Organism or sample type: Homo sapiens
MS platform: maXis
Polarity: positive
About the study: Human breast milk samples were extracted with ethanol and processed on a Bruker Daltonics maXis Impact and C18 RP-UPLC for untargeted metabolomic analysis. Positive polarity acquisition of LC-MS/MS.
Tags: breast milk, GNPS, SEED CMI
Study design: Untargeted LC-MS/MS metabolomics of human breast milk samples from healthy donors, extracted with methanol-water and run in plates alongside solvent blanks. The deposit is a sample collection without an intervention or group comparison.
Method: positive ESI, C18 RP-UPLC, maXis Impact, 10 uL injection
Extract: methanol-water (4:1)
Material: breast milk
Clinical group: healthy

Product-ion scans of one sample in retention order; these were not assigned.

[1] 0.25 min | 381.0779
	97.0244 -- 3
	223.0630 -- 4
	381.0779 -- 100

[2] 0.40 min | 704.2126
	145.0488 -- 5
	163.0600 -- 13
	325.1124 -- 5
	353.0913 -- 5
	362.0957 -- 34
	365.1046 -- 100
	366.1075 -- 6

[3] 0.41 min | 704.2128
	145.0486 -- 5
	163.0597 -- 13
	325.1116 -- 5
	353.0909 -- 6
	362.0961 -- 33
	365.1048 -- 100
	366.1105 -- 6

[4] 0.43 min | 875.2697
	362.0957 -- 100
	363.0972 -- 8
	533.1527 -- 12
	533.6558 -- 7

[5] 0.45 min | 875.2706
	353.0911 -- 6
	362.0963 -- 100
	363.0981 -- 8
	533.1550 -- 12
	533.6549 -- 7

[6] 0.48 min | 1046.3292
	163.0598 -- 4
	325.1117 -- 7
	343.1256 -- 5
	362.0959 -- 100
	363.0972 -- 7
	365.1046 -- 14
	533.1541 -- 43
	533.6540 -- 15
	534.1550 -- 7

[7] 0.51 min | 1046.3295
	325.1113 -- 5
	343.1240 -- 5
	362.0971 -- 100
	363.0966 -- 10
	365.1050 -- 13
	533.1548 -- 40
	533.6554 -- 18
	534.1545 -- 5

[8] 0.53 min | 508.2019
	103.0559 -- 5
	120.0805 -- 100
	121.0852 -- 11
	145.0490 -- 8
	149.0607 -- 10
	166.0860 -- 90
	279.0417 -- 5
	362.0948 -- 7
	365.1053 -- 16

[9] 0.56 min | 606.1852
	191.0464 -- 15
	200.0450 -- 23
	261.0329 -- 16
	262.0845 -- 11
	264.0626 -- 22
	272.0687 -- 14
	273.0710 -- 11
	279.0418 -- 9
	281.0714 -- 12
	321.0491 -- 15
	353.0965 -- 18
	362.0941 -- 100
	365.1047 -- 15
	435.1306 -- 20

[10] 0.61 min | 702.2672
	145.0486 -- 12
	163.0586 -- 36
	272.0634 -- 9
	281.0719 -- 5
	325.1149 -- 16
	344.0872 -- 5
	353.0925 -- 14
	362.0965 -- 100
	363.1031 -- 6
	365.1062 -- 16

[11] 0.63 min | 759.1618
	279.0382 -- 48
	321.0483 -- 60
	322.0604 -- 13
	365.1047 -- 17
	393.0737 -- 12
	417.0447 -- 23
	435.0539 -- 48
	437.0544 -- 20
	483.1050 -- 100
	484.1071 -- 26
	511.1649 -- 10
	603.1455 -- 72
	604.1518 -- 14
	723.1907 -- 8

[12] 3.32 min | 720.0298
	104.0520 -- 47
	157.1063 -- 70
	183.1484 -- 100
	184.1567 -- 41
	211.1439 -- 70
	215.1356 -- 40
	217.0803 -- 40
	272.1313 -- 49
	340.1838 -- 41
	382.2516 -- 61
	575.9217 -- 50
	576.5822 -- 42
	694.7983 -- 46
	712.0612 -- 58

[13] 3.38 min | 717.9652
	110.0718 -- 43
	116.0694 -- 100
	129.1019 -- 53
	183.1475 -- 60
	185.0925 -- 47
	211.1442 -- 53
	295.1397 -- 34
	298.1728 -- 56
	313.1526 -- 33
	353.2142 -- 37
	371.2265 -- 64
	468.2791 -- 36
	581.3613 -- 31
	668.3973 -- 45

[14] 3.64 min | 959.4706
	183.1492 -- 23
	184.1539 -- 7
	189.1237 -- 9
	211.1439 -- 30
	212.1439 -- 7
	286.1753 -- 100
	287.1754 -- 17
	288.1817 -- 6
	385.2485 -- 8
	643.9518 -- 5
	858.3970 -- 5
	858.6445 -- 7
	858.8981 -- 8
	955.7450 -- 6

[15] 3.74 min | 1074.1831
	183.1508 -- 11
	184.1494 -- 9
	189.1270 -- 11
	211.1454 -- 28
	286.1755 -- 100
	287.1872 -- 10
	337.1947 -- 7
	385.2475 -- 8
	430.1488 -- 7
	846.7322 -- 7
	939.7786 -- 7
	978.8048 -- 10
	979.4446 -- 7
	988.4690 -- 7

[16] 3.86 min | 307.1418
	92.0492 -- 8
	93.0589 -- 6
	108.0424 -- 8
	155.0372 -- 8
	156.0122 -- 6
	156.0394 -- 7
	156.0756 -- 49
	167.0234 -- 13
	173.0478 -- 14
	191.0560 -- 44
	200.0125 -- 6
	209.0679 -- 100
	211.0667 -- 14
	305.1523 -- 6

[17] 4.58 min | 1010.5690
	169.1320 -- 93
	183.1479 -- 58
	197.1274 -- 92
	205.1175 -- 70
	211.1432 -- 50
	280.1635 -- 84
	325.1876 -- 100
	396.2256 -- 66
	426.2352 -- 56
	448.2289 -- 48
	509.3090 -- 74
	572.3248 -- 68
	622.3931 -- 74
	862.4786 -- 64

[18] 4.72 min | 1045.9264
	136.0757 -- 28
	169.1329 -- 27
	183.1485 -- 31
	211.1421 -- 40
	226.1190 -- 100
	227.1046 -- 29
	245.1263 -- 35
	261.1236 -- 26
	268.1659 -- 52
	367.2346 -- 51
	436.2542 -- 29
	453.2395 -- 39
	566.3287 -- 40
	1037.5453 -- 34

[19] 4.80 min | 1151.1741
	169.0979 -- 35
	183.1497 -- 48
	211.1458 -- 52
	226.1176 -- 100
	261.1252 -- 36
	268.1662 -- 30
	340.1611 -- 38
	367.2321 -- 43
	410.2381 -- 51
	453.2426 -- 38
	473.2393 -- 38
	566.3267 -- 31
	584.8074 -- 27
	677.3983 -- 33

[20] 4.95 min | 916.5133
	129.1008 -- 18
	183.1479 -- 48
	198.1220 -- 18
	211.1454 -- 51
	226.1177 -- 100
	243.1438 -- 16
	323.1729 -- 23
	327.1663 -- 21
	354.1790 -- 27
	507.2236 -- 19
	511.2863 -- 27
	624.3694 -- 28
	697.3669 -- 23
	729.4113 -- 23

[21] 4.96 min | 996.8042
	110.0704 -- 15
	115.0847 -- 17
	129.0997 -- 19
	183.1470 -- 38
	198.1236 -- 20
	211.1463 -- 27
	226.1180 -- 100
	323.1709 -- 16
	327.1652 -- 17
	339.1978 -- 18
	366.1311 -- 15
	436.2541 -- 22
	470.2460 -- 15
	624.3716 -- 15

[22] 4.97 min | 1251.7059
	183.1488 -- 52
	198.1214 -- 44
	211.1441 -- 38
	212.1452 -- 24
	226.1184 -- 100
	226.1515 -- 26
	323.1698 -- 56
	436.2560 -- 69
	438.2350 -- 44
	439.2353 -- 26
	470.2398 -- 30
	511.2911 -- 30
	598.3046 -- 28
	1059.6228 -- 27

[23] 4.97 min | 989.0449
	110.0718 -- 42
	183.1477 -- 89
	198.1230 -- 32
	211.1439 -- 55
	226.1188 -- 100
	226.1508 -- 21
	323.1695 -- 25
	354.1753 -- 39
	436.2549 -- 40
	453.2421 -- 26
	507.2240 -- 33
	511.2841 -- 23
	640.3817 -- 22
	729.4104 -- 22

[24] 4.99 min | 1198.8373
	183.1486 -- 49
	198.1225 -- 19
	211.1437 -- 36
	226.1180 -- 100
	323.1719 -- 25
	436.2532 -- 59
	469.2767 -- 26
	511.2857 -- 41
	598.3065 -- 19
	624.3686 -- 25
	687.3777 -- 73
	687.8778 -- 33
	688.3873 -- 34
	1059.6201 -- 24

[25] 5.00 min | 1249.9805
	183.1474 -- 49
	211.1434 -- 55
	226.1172 -- 100
	309.1549 -- 24
	323.1780 -- 38
	327.1662 -- 33
	339.2118 -- 20
	408.2609 -- 18
	436.2565 -- 56
	438.2343 -- 55
	511.2854 -- 25
	598.3036 -- 30
	721.4179 -- 18
	729.4157 -- 22

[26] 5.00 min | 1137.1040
	169.1330 -- 16
	183.1489 -- 36
	198.1225 -- 24
	211.1423 -- 30
	226.1174 -- 100
	268.1656 -- 14
	318.1450 -- 13
	323.1726 -- 23
	327.1630 -- 16
	341.1839 -- 24
	410.2400 -- 14
	436.2545 -- 27
	437.2552 -- 14
	624.3661 -- 15

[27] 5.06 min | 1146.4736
	115.0879 -- 22
	183.1476 -- 40
	197.1296 -- 19
	198.1226 -- 25
	211.1440 -- 43
	226.1182 -- 100
	226.1493 -- 21
	245.1275 -- 19
	268.1662 -- 18
	323.1753 -- 21
	410.2395 -- 21
	436.2540 -- 38
	453.2429 -- 22
	1143.6421 -- 20

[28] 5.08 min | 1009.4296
	110.0717 -- 14
	115.0858 -- 14
	183.1483 -- 37
	211.1420 -- 30
	226.1180 -- 100
	226.1504 -- 13
	323.1707 -- 28
	327.1645 -- 15
	339.2019 -- 12
	341.1809 -- 41
	342.1848 -- 16
	436.2562 -- 27
	511.2838 -- 12
	598.3004 -- 13

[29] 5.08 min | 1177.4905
	183.1488 -- 15
	198.1226 -- 11
	211.1446 -- 13
	226.1180 -- 100
	227.1181 -- 11
	323.1754 -- 16
	341.1816 -- 60
	342.1826 -- 17
	436.2534 -- 24
	511.2880 -- 13
	624.3727 -- 18
	905.4769 -- 15
	946.5315 -- 13
	1059.6104 -- 15

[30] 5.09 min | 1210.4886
	169.0963 -- 18
	183.1527 -- 25
	198.1251 -- 17
	211.1420 -- 32
	226.1168 -- 100
	282.1841 -- 27
	318.1482 -- 15
	323.1724 -- 30
	410.2346 -- 21
	436.2537 -- 39
	453.2418 -- 22
	480.3148 -- 19
	624.3699 -- 19
	1144.6440 -- 16

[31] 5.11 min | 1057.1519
	183.1483 -- 49
	198.1248 -- 16
	211.1437 -- 49
	226.1174 -- 100
	227.1198 -- 21
	268.1635 -- 19
	309.1539 -- 15
	323.1707 -- 19
	327.1690 -- 19
	339.2023 -- 27
	354.1760 -- 19
	436.2565 -- 30
	453.2455 -- 21
	697.3624 -- 16

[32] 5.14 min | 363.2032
	183.0685 -- 8
	201.0784 -- 10
	219.0907 -- 28
	237.1003 -- 100
	238.1036 -- 7
	255.1098 -- 9

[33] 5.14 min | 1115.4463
	86.0962 -- 15
	115.0853 -- 13
	169.1316 -- 19
	183.1463 -- 29
	198.1237 -- 19
	211.1464 -- 40
	226.1175 -- 100
	245.1262 -- 14
	323.1709 -- 26
	422.2453 -- 16
	436.2557 -- 16
	453.2500 -- 14
	473.2341 -- 13
	578.2962 -- 17

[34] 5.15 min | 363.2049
	183.0674 -- 9
	201.0795 -- 10
	219.0883 -- 21
	237.1003 -- 100
	238.1037 -- 12
	255.1092 -- 9

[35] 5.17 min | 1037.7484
	136.0750 -- 22
	169.1315 -- 27
	183.1483 -- 38
	198.1250 -- 19
	211.1419 -- 35
	226.1189 -- 100
	227.1025 -- 19
	245.1284 -- 28
	323.1728 -- 16
	339.1999 -- 19
	342.1853 -- 17
	354.1761 -- 26
	410.2399 -- 24
	453.2431 -- 17

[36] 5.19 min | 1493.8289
	183.1512 -- 30
	211.1441 -- 39
	226.1175 -- 86
	268.1259 -- 62
	286.1378 -- 53
	323.1689 -- 62
	327.1663 -- 35
	381.2138 -- 100
	399.2230 -- 72
	436.2554 -- 99
	470.2419 -- 28
	511.2860 -- 37
	624.3715 -- 38
	1293.3823 -- 31

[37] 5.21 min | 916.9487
	115.0863 -- 25
	183.1490 -- 47
	198.1220 -- 20
	211.1442 -- 39
	217.1322 -- 21
	226.1181 -- 100
	226.1518 -- 18
	323.1717 -- 34
	327.1694 -- 20
	339.2039 -- 23
	354.1768 -- 28
	436.2558 -- 18
	511.2852 -- 25
	624.3704 -- 22

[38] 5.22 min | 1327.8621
	183.1483 -- 44
	211.1445 -- 62
	226.1205 -- 100
	268.1280 -- 36
	286.1386 -- 58
	323.1715 -- 43
	371.2269 -- 36
	381.2092 -- 73
	399.2208 -- 77
	436.2561 -- 83
	511.2855 -- 28
	598.2930 -- 29
	624.3711 -- 30
	1059.6201 -- 29

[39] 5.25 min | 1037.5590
	136.0757 -- 24
	183.1492 -- 48
	198.1257 -- 19
	211.1427 -- 40
	217.1372 -- 17
	226.1179 -- 100
	245.1278 -- 17
	268.1290 -- 20
	268.1644 -- 19
	286.1415 -- 15
	356.1830 -- 15
	371.2322 -- 16
	566.3304 -- 17
	776.4607 -- 18

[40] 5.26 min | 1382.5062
	183.1463 -- 39
	226.1189 -- 44
	268.1634 -- 48
	367.2314 -- 36
	410.2382 -- 55
	465.2090 -- 38
	566.3293 -- 50
	578.2936 -- 52
	683.3610 -- 38
	788.4374 -- 36
	960.5560 -- 36
	1284.7085 -- 43
	1363.7273 -- 100
	1364.7289 -- 59

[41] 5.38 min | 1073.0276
	183.1488 -- 29
	198.1264 -- 22
	211.1427 -- 46
	226.1166 -- 100
	245.1284 -- 22
	282.1796 -- 22
	323.1662 -- 20
	327.1647 -- 17
	583.8274 -- 18
	598.2986 -- 19
	624.3680 -- 24
	640.3788 -- 28
	640.8914 -- 23
	862.4990 -- 16

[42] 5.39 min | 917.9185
	120.0799 -- 19
	183.1472 -- 82
	198.1229 -- 20
	211.1426 -- 70
	217.1360 -- 21
	226.1198 -- 100
	323.1731 -- 29
	436.2582 -- 28
	440.2478 -- 20
	453.2428 -- 21
	511.2825 -- 26
	598.3204 -- 19
	624.3718 -- 25
	640.3729 -- 19

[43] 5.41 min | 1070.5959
	183.1519 -- 33
	198.1210 -- 24
	211.1445 -- 30
	226.1178 -- 100
	226.1544 -- 27
	245.1286 -- 20
	323.1710 -- 26
	327.1635 -- 28
	354.1750 -- 33
	436.2527 -- 36
	453.2454 -- 20
	599.3041 -- 22
	640.3643 -- 22
	1059.6066 -- 18

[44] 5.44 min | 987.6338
	183.1485 -- 59
	197.1280 -- 32
	211.1415 -- 36
	226.1180 -- 100
	309.1546 -- 21
	323.1695 -- 30
	354.1729 -- 22
	436.2514 -- 23
	444.2369 -- 23
	511.2841 -- 18
	604.3245 -- 22
	624.3730 -- 26
	641.3766 -- 19
	697.3701 -- 27

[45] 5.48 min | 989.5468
	183.1479 -- 45
	198.1220 -- 16
	211.1433 -- 35
	226.1188 -- 100
	233.1305 -- 17
	257.1298 -- 16
	323.1697 -- 28
	339.2067 -- 16
	354.1757 -- 16
	355.1806 -- 17
	388.1665 -- 17
	436.2621 -- 16
	470.2391 -- 16
	753.4262 -- 17

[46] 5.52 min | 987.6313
	110.0740 -- 21
	183.1503 -- 42
	211.1449 -- 80
	217.1322 -- 20
	226.1173 -- 100
	226.1517 -- 39
	339.2076 -- 21
	426.2363 -- 20
	507.2209 -- 29
	511.2878 -- 27
	624.3788 -- 19
	640.3716 -- 21
	729.4099 -- 23
	881.5315 -- 20

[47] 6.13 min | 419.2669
	211.1017 -- 9
	229.1104 -- 21
	247.1209 -- 57
	248.1225 -- 7
	265.1322 -- 100
	266.1347 -- 11
	283.1417 -- 12

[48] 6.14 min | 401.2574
	211.1029 -- 8
	229.1101 -- 15
	247.1204 -- 70
	249.1559 -- 6
	265.1312 -- 100
	266.1351 -- 10
	283.1390 -- 11

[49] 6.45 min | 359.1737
	177.9677 -- 6
	193.0741 -- 6
	229.1125 -- 5
	239.1308 -- 28
	240.1347 -- 6
	247.1694 -- 6
	257.1419 -- 15
	258.1438 -- 7
	275.1534 -- 100
	276.1586 -- 10
	293.1643 -- 50
	295.1711 -- 5
	311.1685 -- 6
	336.2166 -- 5

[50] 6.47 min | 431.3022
	131.0011 -- 21
	149.0123 -- 36
	167.0206 -- 70
	203.1101 -- 46
	223.0499 -- 83
	257.1427 -- 23
	257.2123 -- 16
	275.1537 -- 100
	276.1528 -- 20
	293.1638 -- 32
	294.1939 -- 27
	331.1804 -- 66
	349.1896 -- 56
	350.1951 -- 21

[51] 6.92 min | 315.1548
	90.9503 -- 7
	105.0322 -- 8
	107.0880 -- 7
	115.9773 -- 5
	139.1112 -- 5
	146.9703 -- 5
	170.9775 -- 6
	179.0507 -- 5
	239.1320 -- 24
	257.1447 -- 30
	275.1526 -- 100
	291.1285 -- 7
	293.1638 -- 47
	311.1758 -- 12

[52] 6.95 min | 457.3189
	239.1310 -- 13
	257.1423 -- 24
	258.1433 -- 4
	275.1526 -- 100
	276.1576 -- 12
	277.1861 -- 7
	293.1631 -- 43
	294.1664 -- 6
	311.1744 -- 8

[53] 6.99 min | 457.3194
	239.1313 -- 12
	257.1425 -- 24
	275.1523 -- 100
	276.1566 -- 15
	277.1870 -- 5
	293.1641 -- 44
	294.1676 -- 6
	311.1727 -- 4

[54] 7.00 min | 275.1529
	96.9959 -- 2
	97.9666 -- 2
	165.0435 -- 3
	184.8839 -- 2
	195.9650 -- 2
	206.0796 -- 2
	215.1158 -- 2
	221.0820 -- 2
	239.1332 -- 30
	240.1330 -- 2
	241.2177 -- 2
	257.1415 -- 19
	258.1486 -- 3
	275.1524 -- 100

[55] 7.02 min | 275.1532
	86.0059 -- 3
	112.9926 -- 2
	132.9745 -- 2
	139.0456 -- 2
	147.0482 -- 2
	148.0315 -- 2
	165.0105 -- 2
	239.1302 -- 12
	240.1322 -- 6
	248.9368 -- 2
	257.1417 -- 26
	257.2374 -- 2
	258.1471 -- 4
	275.1529 -- 100

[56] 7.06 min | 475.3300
	207.0264 -- 4
	239.1332 -- 11
	257.1433 -- 34
	258.1477 -- 5
	275.1517 -- 100
	275.2071 -- 5
	276.1530 -- 15
	290.9242 -- 4
	293.1642 -- 61
	307.1518 -- 5
	311.1747 -- 11
	335.1881 -- 4
	383.0148 -- 4
	441.1377 -- 4

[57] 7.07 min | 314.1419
	101.0080 -- 6
	119.0846 -- 7
	147.1202 -- 6
	206.0648 -- 7
	239.1342 -- 19
	255.1001 -- 7
	257.1408 -- 26
	258.1500 -- 6
	261.0922 -- 7
	271.0972 -- 11
	275.1528 -- 100
	276.1597 -- 12
	293.1612 -- 38
	309.1375 -- 8

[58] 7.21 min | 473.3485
	131.0013 -- 29
	149.0111 -- 18
	167.0220 -- 25
	217.1265 -- 50
	223.0487 -- 66
	267.1614 -- 19
	285.1734 -- 34
	285.2431 -- 14
	303.1845 -- 100
	304.1859 -- 13
	321.1940 -- 17
	322.2280 -- 36
	359.2117 -- 37
	377.2205 -- 38

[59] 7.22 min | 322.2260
	112.9938 -- 5
	131.0021 -- 18
	149.0121 -- 13
	167.0219 -- 38
	223.0471 -- 12
	229.2151 -- 7
	267.1606 -- 25
	285.1740 -- 38
	285.2430 -- 10
	286.1827 -- 8
	301.1696 -- 7
	303.1844 -- 100
	304.1888 -- 11
	305.1902 -- 5

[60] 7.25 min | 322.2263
	112.0277 -- 12
	148.0854 -- 7
	149.0095 -- 32
	151.1450 -- 7
	167.0209 -- 21
	223.0452 -- 22
	224.0515 -- 9
	229.2127 -- 7
	267.1638 -- 28
	285.1762 -- 34
	285.2422 -- 10
	301.1698 -- 11
	303.1841 -- 100
	304.1878 -- 11

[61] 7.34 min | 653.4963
	223.0465 -- 4
	325.2352 -- 100
	326.2361 -- 10
	351.2506 -- 67
	352.2552 -- 15

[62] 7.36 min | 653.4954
	315.1693 -- 12
	323.2491 -- 5
	325.2358 -- 100
	326.2384 -- 27
	351.2507 -- 80
	352.2535 -- 14
	353.2524 -- 4

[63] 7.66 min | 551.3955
	123.1243 -- 14
	131.0007 -- 24
	149.0120 -- 13
	167.0242 -- 40
	197.1177 -- 59
	206.1272 -- 40
	319.1938 -- 36
	337.2052 -- 100
	338.2135 -- 23
	355.2096 -- 30
	356.2216 -- 15
	374.2579 -- 54
	374.7617 -- 21
	375.2616 -- 16

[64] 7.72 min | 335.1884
	116.9831 -- 11
	140.9862 -- 24
	149.0126 -- 10
	154.9960 -- 15
	165.0081 -- 16
	167.0223 -- 20
	174.9914 -- 11
	189.0047 -- 11
	199.0259 -- 11
	203.0151 -- 12
	217.0244 -- 13
	317.1797 -- 92
	333.1496 -- 19
	335.1889 -- 100

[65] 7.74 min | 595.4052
	317.1792 -- 70
	318.1822 -- 9
	335.1901 -- 100
	336.1935 -- 16
	337.1954 -- 5

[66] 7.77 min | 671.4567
	184.0731 -- 7
	317.1089 -- 5
	317.1800 -- 57
	318.1797 -- 13
	319.1992 -- 20
	320.1959 -- 5
	335.1882 -- 100
	336.1922 -- 25
	337.2018 -- 49
	338.2061 -- 13
	353.2003 -- 6
	355.2207 -- 10
	393.2346 -- 13
	669.3278 -- 5

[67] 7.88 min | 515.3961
	112.0289 -- 84
	121.0313 -- 15
	131.0023 -- 15
	149.0137 -- 17
	167.0222 -- 27
	223.0489 -- 86
	231.1424 -- 54
	295.1971 -- 21
	296.1917 -- 13
	313.2054 -- 29
	331.2168 -- 100
	350.2579 -- 28
	387.2430 -- 40
	405.2573 -- 25

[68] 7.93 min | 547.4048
	129.1221 -- 6
	139.0717 -- 4
	246.0563 -- 4
	293.1785 -- 34
	294.1779 -- 4
	311.1898 -- 88
	312.1946 -- 20
	313.1942 -- 7
	329.2000 -- 100
	330.2034 -- 16
	427.2831 -- 4
	435.2034 -- 5
	475.1684 -- 5
	528.4572 -- 4

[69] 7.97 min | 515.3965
	112.0283 -- 23
	121.0310 -- 18
	131.0014 -- 28
	149.0105 -- 17
	167.0210 -- 19
	223.0490 -- 99
	231.1455 -- 54
	295.1925 -- 17
	313.2049 -- 56
	313.2773 -- 18
	331.2151 -- 100
	350.2567 -- 57
	387.2397 -- 46
	405.2517 -- 25

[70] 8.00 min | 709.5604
	353.2664 -- 88
	354.2704 -- 22
	379.2821 -- 100
	380.2842 -- 21

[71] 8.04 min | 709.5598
	353.2665 -- 100
	354.2698 -- 24
	379.2823 -- 84
	380.2850 -- 16

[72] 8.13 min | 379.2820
	98.9725 -- 5
	159.1219 -- 5
	165.0039 -- 5
	171.0049 -- 6
	174.9921 -- 5
	175.9882 -- 5
	176.9896 -- 5
	203.0220 -- 6
	215.0163 -- 7
	333.1354 -- 5
	337.2018 -- 10
	339.2244 -- 8
	340.2207 -- 5
	379.2842 -- 100

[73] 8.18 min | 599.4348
	319.1932 -- 25
	320.1984 -- 6
	337.2045 -- 100
	338.2089 -- 17
	339.2078 -- 4
	355.2163 -- 21

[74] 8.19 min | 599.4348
	319.1934 -- 28
	320.1966 -- 7
	337.2057 -- 100
	338.2078 -- 21
	355.2154 -- 21
	356.2231 -- 5

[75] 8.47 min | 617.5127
	123.9960 -- 36
	174.1108 -- 31
	199.0110 -- 27
	243.9368 -- 32
	250.1790 -- 25
	353.9664 -- 42
	365.1174 -- 29
	393.9753 -- 100
	415.9678 -- 27
	475.9947 -- 34
	478.0099 -- 39
	478.9672 -- 25
	540.0079 -- 99
	617.5180 -- 87

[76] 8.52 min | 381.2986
	130.9994 -- 33
	142.9988 -- 28
	153.0178 -- 30
	157.0158 -- 59
	161.0134 -- 27
	170.9942 -- 45
	171.0292 -- 30
	174.9901 -- 100
	181.0535 -- 54
	185.0089 -- 77
	189.0058 -- 92
	190.9999 -- 29
	199.0256 -- 54
	203.0209 -- 45

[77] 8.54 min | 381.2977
	153.0204 -- 24
	156.9788 -- 31
	157.0150 -- 31
	161.0092 -- 33
	167.0354 -- 27
	170.9942 -- 35
	174.9893 -- 73
	185.0088 -- 100
	189.0065 -- 98
	191.0005 -- 46
	195.0683 -- 30
	199.0249 -- 41
	203.0212 -- 58
	225.0413 -- 25

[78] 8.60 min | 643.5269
	109.1041 -- 7
	135.1162 -- 6
	171.0130 -- 5
	184.0703 -- 33
	273.8473 -- 6
	283.2761 -- 5
	295.0709 -- 5
	316.8141 -- 5
	350.2336 -- 5
	357.2169 -- 6
	391.2987 -- 7
	641.4318 -- 37
	641.9471 -- 6
	643.5326 -- 100

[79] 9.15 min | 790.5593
	184.0739 -- 100
	185.0750 -- 6
	603.5361 -- 45
	604.5402 -- 19
	605.5480 -- 18
	606.5610 -- 5
	651.5359 -- 7

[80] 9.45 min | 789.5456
	184.0740 -- 100
	185.0772 -- 8
	263.2358 -- 5
	350.2672 -- 5
	603.5346 -- 35
	604.5432 -- 14
	605.5521 -- 9
	651.5402 -- 6

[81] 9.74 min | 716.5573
	98.0630 -- 8
	240.2384 -- 10
	252.2691 -- 11
	263.2425 -- 13
	264.2687 -- 75
	265.2686 -- 13
	518.4945 -- 21
	536.5027 -- 14
	537.5056 -- 12
	575.5058 -- 100
	576.5140 -- 32
	577.5136 -- 13
	577.5505 -- 9
	698.5417 -- 13
